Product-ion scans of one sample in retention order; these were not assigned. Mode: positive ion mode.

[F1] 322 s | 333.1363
131.0003/35%; 140.9847/29%; 143.0003/19%; 155.0002/21%; 157.0159/20%; 167.0000/19%; 169.0157/33%; 170.9952/24%; 174.9901/71%; 177.0208/30%; 181.0159/21%; 183.0312/19%; 185.0107/54%; 189.0058/100%; 191.0368/22%; 195.0316/18%; 199.0264/34%; 201.0051/21%; 203.0212/37%; 209.0111/18%; 215.0213/20%; 315.1629/68%

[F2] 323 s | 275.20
55.0550/27%; 67.0548/29%; 69.0705/26%; 79.0547/29%; 81.0704/39%; 91.0546/55%; 93.0703/39%; 95.0859/30%; 105.0702/95%; 107.0495/18%; 107.0859/30%; 109.1015/19%; 119.0857/79%; 121.1013/22%; 131.0855/27%; 133.1013/100%; 145.1011/31%; 147.1167/70%; 149.0961/25%; 159.1169/28%; 161.1324/25%; 275.2006/98%

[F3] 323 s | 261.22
67.0549/37%; 69.0705/31%; 79.0547/50%; 81.0704/62%; 93.0703/100%; 95.0859/65%; 105.0702/32%; 107.0858/84%; 109.1015/32%; 119.0857/36%; 121.1014/77%; 131.0856/29%; 133.1012/34%; 135.1169/59%; 145.1013/36%; 147.1168/50%; 149.1325/41%; 159.1168/30%; 161.1324/34%; 203.1795/39%; 243.2106/54%; 261.2213/42%

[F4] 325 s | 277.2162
55.0549/15%; 67.0549/33%; 69.0705/17%; 79.0548/49%; 81.0704/35%; 83.0861/12%; 91.0547/12%; 93.0703/100%; 95.0859/28%; 97.1014/6%; 105.0703/14%; 107.0858/53%; 109.1014/16%; 119.0857/12%; 121.1013/43%; 133.1013/13%; 135.1168/46%; 147.1169/11%; 149.1325/28%; 161.1326/9%; 163.1480/6%; 277.2162/34%

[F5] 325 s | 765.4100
157.0161/13%; 170.9951/9%; 174.9899/20%; 181.0522/8%; 185.0105/23%; 189.0055/50%; 199.0264/29%; 203.0213/33%; 211.0264/15%; 213.0425/9%; 215.0208/9%; 225.0420/22%; 229.0366/14%; 237.0784/9%; 239.0571/12%; 255.0889/10%; 267.0887/19%; 333.1369/15%; 349.1466/24%; 350.1488/21%; 351.1464/100%; 352.1492/8%

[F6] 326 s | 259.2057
81.0704/20%; 83.0861/14%; 91.0547/16%; 95.0860/15%; 105.0703/70%; 117.0701/46%; 119.0857/20%; 129.0700/23%; 131.0857/46%; 133.1013/27%; 143.0856/69%; 145.1013/19%; 147.1168/100%; 157.1014/17%; 159.1170/35%; 161.1326/22%; 171.1171/14%; 173.1326/79%; 185.1326/45%; 199.1483/43%; 241.1951/25%; 259.2057/43%

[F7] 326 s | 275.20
55.0550/24%; 67.0549/29%; 69.0706/24%; 79.0549/18%; 81.0705/37%; 83.0861/18%; 91.0547/45%; 93.0703/32%; 95.0859/30%; 105.0702/89%; 107.0858/27%; 117.0700/14%; 119.0858/76%; 121.1013/21%; 131.0857/27%; 133.1013/100%; 145.1012/37%; 147.1169/89%; 159.1170/28%; 161.1326/26%; 173.1328/16%; 275.2006/97%

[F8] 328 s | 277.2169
55.0550/14%; 57.0706/8%; 67.0550/38%; 69.0706/18%; 79.0549/51%; 81.0705/42%; 83.0862/14%; 91.0549/13%; 93.0704/100%; 95.0860/34%; 105.0702/14%; 107.0860/73%; 109.1015/21%; 119.0858/17%; 121.1015/45%; 131.0858/7%; 133.1013/17%; 135.1170/60%; 147.1168/14%; 149.1326/26%; 161.1322/10%; 277.2163/33%

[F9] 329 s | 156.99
72.9376/2%; 74.9380/31%; 78.9976/2%; 92.9484/10%; 97.0079/5%; 106.9922/12%; 110.0715/2%; 113.9640/2%; 114.9656/1%; 115.9642/100%; 116.9726/3%; 125.0026/15%; 126.9555/1%; 133.9746/20%; 142.0778/1%; 156.9904/2%

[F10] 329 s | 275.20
55.0548/20%; 67.0548/22%; 69.0704/21%; 79.0546/18%; 81.0702/36%; 83.0858/16%; 91.0545/46%; 93.0701/31%; 95.0857/25%; 105.0700/88%; 107.0856/26%; 117.0697/17%; 119.0855/77%; 121.1011/18%; 131.0853/23%; 133.1010/100%; 145.1009/30%; 147.1165/58%; 149.0958/13%; 159.1163/24%; 161.1320/23%; 275.2000/83%

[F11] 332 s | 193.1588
69.0705/24%; 71.0497/23%; 81.0704/16%; 85.0653/16%; 93.0702/26%; 95.0495/30%; 95.0859/25%; 97.1015/13%; 105.0702/12%; 107.0858/40%; 109.0650/100%; 109.1014/22%; 111.0806/9%; 119.0857/30%; 121.1013/13%; 123.1169/24%; 133.1012/32%; 135.1168/58%; 137.0959/22%; 149.1326/16%; 175.1480/55%; 193.1586/81%

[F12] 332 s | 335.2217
55.0550/26%; 67.0548/38%; 69.0705/45%; 79.0548/27%; 81.0704/50%; 83.0859/21%; 91.0546/64%; 93.0702/47%; 95.0859/42%; 105.0702/95%; 107.0856/24%; 109.1015/21%; 117.0701/21%; 119.0856/100%; 121.1011/25%; 131.0855/27%; 133.1012/87%; 145.1012/26%; 147.1167/81%; 159.1167/33%; 161.1328/20%; 275.2002/36%

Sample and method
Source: Euphorbiaceae
MS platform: Q-Exactive Plus
Preparation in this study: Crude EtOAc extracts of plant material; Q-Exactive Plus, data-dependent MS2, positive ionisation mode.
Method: Q-Exactive Plus, ddMS2, positive mode
Setting: New Caledonia
Material: plant crude extract
Extract: ethyl acetate
Data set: New Caledonian Euphorbiaceae part1
MassIVE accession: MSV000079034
